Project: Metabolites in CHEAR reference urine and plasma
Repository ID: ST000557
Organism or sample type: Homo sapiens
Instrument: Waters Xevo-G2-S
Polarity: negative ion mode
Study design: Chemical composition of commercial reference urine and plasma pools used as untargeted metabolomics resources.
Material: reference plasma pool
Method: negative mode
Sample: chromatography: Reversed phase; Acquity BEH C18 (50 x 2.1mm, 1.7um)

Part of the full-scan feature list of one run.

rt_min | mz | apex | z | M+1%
2.82 | 480.563 | 8.0e4 | - | -
2.82 | 1000.091 | 8.0e4 | - | -
2.82 | 484.557 | 7.0e4 | - | -
2.82 | 554.496 | 6.7e4 | - | -
2.82 | 628.428 | 6.5e4 | - | -
2.82 | 634.421 | 6.4e4 | - | -
2.82 | 702.362 | 6.4e4 | - | -
2.82 | 336.692 | 5.9e4 | - | -
2.82 | 784.285 | 5.7e4 | - | -
2.82 | 854.226 | 5.3e4 | - | -
2.82 | 856.218 | 5.1e4 | - | -
2.82 | 1010.081 | 5.0e4 | - | -
2.82 | 560.490 | 4.4e4 | - | -
2.82 | 408.628 | 4.0e4 | - | -
2.82 | 406.630 | 4.0e4 | - | -
2.82 | 858.217 | 3.8e4 | - | -
2.82 | 852.226 | 3.6e4 | - | -
2.82 | 262.759 | 3.4e4 | - | -
2.82 | 928.157 | 3.4e4 | - | -
2.82 | 1151.957 | 3.2e4 | 1 | 39
2.82 | 636.418 | 3.2e4 | - | -
2.82 | 486.554 | 3.1e4 | - | -
2.82 | 932.151 | 3.0e4 | - | -
2.82 | 478.564 | 2.9e4 | - | -
2.82 | 776.297 | 2.8e4 | - | -
2.82 | 817.255 | 2.6e4 | - | -
2.82 | 1078.023 | 2.5e4 | - | -
2.82 | 712.353 | 2.4e4 | - | -
2.82 | 410.624 | 2.3e4 | - | -
2.82 | 552.501 | 2.2e4 | - | -
2.82 | 1079.008 | 2.1e4 | - | -
2.82 | 112.896 | 2.1e4 | - | -
2.82 | 1043.052 | 1.9e4 | 1 | 59
2.82 | 1082.019 | 1.8e4 | - | -
2.82 | 404.633 | 1.7e4 | - | -
2.82 | 934.140 | 1.6e4 | - | -
2.82 | 1042.065 | 1.6e4 | - | -
2.82 | 815.259 | 1.5e4 | - | -
2.84 | 930.154 | 2.5e4 | 1 | 46
2.84 | 1149.953 | 1.5e4 | - | -
2.87 | 619.292 | 3.2e4 | - | -
2.87 | 638.592 | 1.5e4 | - | -
2.89 | 378.838 | 2.5e4 | - | -
2.89 | 490.727 | 2.0e4 | - | -
2.89 | 564.660 | 1.5e4 | - | -
2.91 | 302.908 | 6.8e4 | - | -
2.91 | 304.906 | 3.5e4 | - | -
2.94 | 191.020 | 1.7e6 | 1 | 7
2.94 | 197.808 | 9.1e5 | - | -
2.94 | 195.811 | 7.0e5 | - | -
2.94 | 199.805 | 4.4e5 | - | -
2.94 | 111.009 | 4.0e5 | 1 | 6
2.94 | 160.842 | 1.9e5 | 1 | 3
2.94 | 201.802 | 8.7e4 | - | -
2.94 | 173.009 | 8.6e4 | - | -
2.94 | 172.842 | 5.9e4 | 1 | 10
2.94 | 164.836 | 5.8e4 | - | -
2.94 | 193.815 | 3.4e4 | - | -
2.94 | 129.019 | 3.0e4 | - | -
2.94 | 87.008 | 2.7e4 | - | -
2.94 | 153.868 | 2.7e4 | 1 | 9
2.94 | 215.033 | 2.7e4 | - | -
2.94 | 176.836 | 2.1e4 | - | -
2.94 | 198.809 | 1.7e4 | - | -
2.96 | 134.894 | 3.4e4 | 1 | 13
2.99 | 736.466 | 6.0e4 | - | -
2.99 | 734.469 | 4.8e4 | - | -
2.99 | 738.464 | 4.7e4 | - | -
2.99 | 674.513 | 3.3e4 | - | -
2.99 | 858.390 | 2.3e4 | - | -
2.99 | 1146.179 | 2.2e4 | 1 | 55
2.99 | 908.343 | 2.2e4 | - | -
2.99 | 452.706 | 1.8e4 | - | -
2.99 | 1090.221 | 1.8e4 | - | -
2.99 | 570.622 | 1.7e4 | - | -
3.01 | 502.633 | 1.2e5 | - | -
3.01 | 618.551 | 9.7e4 | 1 | 29
3.01 | 500.636 | 9.5e4 | - | -
3.01 | 504.630 | 9.2e4 | - | -
3.01 | 678.507 | 8.2e4 | - | -
3.01 | 676.509 | 7.2e4 | 1 | 40
3.01 | 970.299 | 6.1e4 | - | -
3.01 | 680.505 | 5.8e4 | 1 | 20
3.01 | 1028.257 | 5.7e4 | 1 | 29
3.01 | 616.554 | 5.4e4 | 1 | 31
3.01 | 968.305 | 5.1e4 | 1 | 32
3.01 | 912.341 | 4.9e4 | - | -
3.01 | 506.627 | 4.4e4 | - | -
3.01 | 850.387 | 4.0e4 | 1 | 49
3.01 | 498.639 | 3.1e4 | - | -
3.01 | 556.598 | 3.1e4 | - | -
3.01 | 766.444 | 3.1e4 | - | -
3.01 | 440.680 | 3.0e4 | - | -
3.01 | 966.304 | 2.8e4 | - | -
3.01 | 386.715 | 2.6e4 | - | -
3.01 | 881.365 | 2.1e4 | - | -
3.01 | 998.282 | 2.1e4 | 1 | 87
3.01 | 646.539 | 1.6e4 | - | -
3.02 | 268.801 | 3.3e5 | - | -
3.02 | 270.798 | 2.1e5 | - | -
3.02 | 266.804 | 2.0e5 | - | -
3.02 | 560.592 | 1.5e5 | - | -
3.02 | 562.589 | 1.3e5 | - | -
3.02 | 792.428 | 1.0e5 | - | -
3.02 | 558.595 | 1.0e5 | - | -
3.02 | 444.674 | 9.2e4 | - | -
3.02 | 210.842 | 8.7e4 | - | -
3.02 | 442.677 | 8.0e4 | - | -
3.02 | 208.845 | 6.8e4 | - | -
3.02 | 272.795 | 6.5e4 | - | -
3.02 | 910.340 | 4.4e4 | - | -
3.02 | 790.432 | 4.2e4 | 1 | 17
3.02 | 150.887 | 4.1e4 | - | -
3.02 | 152.884 | 3.9e4 | - | -
3.02 | 648.529 | 3.8e4 | - | -
3.02 | 800.420 | 3.6e4 | - | -
3.02 | 914.340 | 3.6e4 | - | -
3.02 | 649.528 | 3.5e4 | - | -
3.02 | 824.406 | 3.4e4 | - | -
3.02 | 1032.256 | 3.3e4 | - | -
3.02 | 324.762 | 3.3e4 | - | -
3.02 | 765.445 | 3.2e4 | - | -
3.02 | 647.532 | 2.9e4 | - | -
3.02 | 1086.215 | 2.8e4 | 1 | 57
3.02 | 764.445 | 2.8e4 | - | -
3.02 | 767.444 | 2.5e4 | 1 | 74
3.02 | 384.718 | 2.5e4 | - | -
3.02 | 883.360 | 2.5e4 | - | -
3.02 | 624.547 | 2.5e4 | - | -
3.02 | 822.413 | 2.3e4 | - | -
3.02 | 941.319 | 2.1e4 | - | -
3.02 | 448.668 | 2.1e4 | - | -
3.02 | 763.446 | 1.9e4 | - | -
3.04 | 794.425 | 1.4e5 | 1 | 19
3.04 | 92.928 | 8.8e4 | - | -
3.04 | 798.419 | 7.7e4 | - | -
3.04 | 564.586 | 7.0e4 | - | -
3.04 | 854.380 | 6.4e4 | 1 | 36
3.04 | 94.925 | 6.4e4 | - | -
3.04 | 326.760 | 6.3e4 | - | -
3.04 | 622.547 | 5.8e4 | - | -
3.04 | 446.671 | 5.6e4 | - | -
3.04 | 328.757 | 4.9e4 | - | -
3.04 | 1026.261 | 4.1e4 | - | -
3.04 | 974.301 | 3.2e4 | - | -
3.04 | 650.528 | 2.8e4 | 1 | 68
3.04 | 330.753 | 2.1e4 | - | -
3.04 | 1024.265 | 1.9e4 | - | -
3.04 | 737.473 | 1.8e4 | - | -
3.04 | 1057.236 | 1.7e4 | - | -
3.06 | 212.839 | 4.3e4 | - | -
3.06 | 882.372 | 2.1e4 | - | -
3.11 | 238.932 | 6.7e4 | - | -
3.11 | 240.929 | 2.3e4 | - | -
3.11 | 636.832 | 2.1e4 | - | -
3.11 | 102.957 | 1.9e4 | - | -
3.11 | 570.839 | 1.5e4 | - | -
3.13 | 306.919 | 6.3e4 | - | -
3.13 | 578.870 | 5.3e4 | - | -
3.13 | 714.846 | 5.1e4 | - | -
3.13 | 510.882 | 5.0e4 | - | -
3.13 | 782.835 | 4.1e4 | - | -
3.13 | 374.907 | 3.9e4 | - | -
3.13 | 308.917 | 2.2e4 | - | -
3.13 | 512.880 | 1.7e4 | - | -
3.13 | 444.891 | 1.5e4 | - | -
3.15 | 724.875 | 7.5e4 | - | -
3.15 | 604.871 | 2.9e4 | - | -
3.15 | 798.811 | 1.7e4 | - | -
3.20 | 167.021 | 5.4e5 | - | -
3.20 | 324.979 | 1.0e5 | - | -
3.20 | 256.990 | 5.3e4 | - | -
3.20 | 235.009 | 4.9e4 | - | -
3.20 | 392.966 | 4.3e4 | - | -
3.20 | 460.954 | 3.6e4 | - | -
3.20 | 315.041 | 3.1e4 | - | -
3.20 | 184.059 | 2.5e4 | - | -
3.20 | 116.071 | 1.9e4 | - | -
3.20 | 659.975 | 1.5e4 | - | -
3.22 | 528.941 | 3.7e4 | - | -
3.23 | 850.825 | 1.8e4 | - | -
3.25 | 1098.805 | 7.0e4 | 1 | 22
3.25 | 821.842 | 1.5e4 | - | -
3.27 | 248.961 | 6.4e5 | 1 | 4
3.27 | 316.949 | 5.0e5 | 1 | 6
3.27 | 588.900 | 5.0e5 | 1 | 10
3.27 | 520.912 | 4.6e5 | 1 | 9
3.27 | 452.924 | 4.5e5 | 1 | 8
3.27 | 792.863 | 3.8e5 | 1 | 13
3.27 | 724.876 | 3.7e5 | 1 | 11
3.27 | 656.887 | 3.6e5 | 1 | 11
3.27 | 384.936 | 3.5e5 | 1 | 7
3.27 | 860.852 | 3.0e5 | 1 | 7
3.27 | 928.838 | 2.4e5 | 1 | 15
3.27 | 996.827 | 2.0e5 | - | -
3.27 | 112.986 | 1.9e5 | 1 | 3
3.27 | 1064.815 | 1.6e5 | - | -
3.27 | 180.973 | 1.6e5 | 1 | 3
3.27 | 826.858 | 1.4e5 | - | -
3.27 | 1132.801 | 1.3e5 | 1 | 17
